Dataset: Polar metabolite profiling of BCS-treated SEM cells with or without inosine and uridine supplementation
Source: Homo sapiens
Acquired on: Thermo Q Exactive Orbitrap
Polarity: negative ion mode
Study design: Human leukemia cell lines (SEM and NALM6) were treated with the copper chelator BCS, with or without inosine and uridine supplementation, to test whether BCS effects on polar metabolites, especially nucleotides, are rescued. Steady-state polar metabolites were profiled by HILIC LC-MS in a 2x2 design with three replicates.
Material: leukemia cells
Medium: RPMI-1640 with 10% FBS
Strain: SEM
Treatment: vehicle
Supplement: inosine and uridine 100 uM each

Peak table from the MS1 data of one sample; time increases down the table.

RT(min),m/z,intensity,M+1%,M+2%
14.06,187.072,2.6e4,-,-
14.06,206.047,2.5e4,-,-
14.08,235.079,9.9e4,-,-
14.08,163.075,8.1e4,-,-
14.08,154.063,6.8e4,-,-
14.08,156.079,6.3e4,-,-
14.08,315.036,4.8e4,-,-
14.08,174.103,3.3e4,-,-
14.08,311.059,2.1e4,-,-
14.08,203.021,2.0e4,-,-
14.08,135.946,2.0e4,-,-
14.10,183.114,7.4e5,-,-
14.10,138.095,1.3e5,-,-
14.10,117.930,6.7e4,-,-
14.10,215.014,2.4e4,-,-
14.10,213.085,2.4e4,-,-
14.10,269.249,1.9e4,-,-
14.10,163.016,1.9e4,-,-
14.10,127.053,1.9e4,-,-
14.12,195.087,2.2e5,-,-
14.12,258.008,2.3e4,-,-
14.12,201.041,2.1e4,-,-
14.12,150.003,2.0e4,-,-
14.12,213.187,1.8e4,-,-
14.14,112.990,2.3e5,-,-
14.14,192.912,5.1e4,-,-
14.14,245.087,3.1e4,-,-
14.14,197.978,2.7e4,-,-
14.16,116.930,5.7e5,-,-
14.16,136.893,3.4e4,-,-
14.16,305.052,2.6e4,-,-
14.16,123.058,2.0e4,-,-
14.18,134.896,1.1e5,-,-
14.18,207.015,4.0e4,-,-
14.18,114.935,3.7e4,-,-
14.18,94.984,2.6e4,-,-
14.18,263.041,2.4e4,-,-
14.18,365.009,2.1e4,-,-
14.18,449.058,1.9e4,-,-
14.18,278.060,1.8e4,-,-
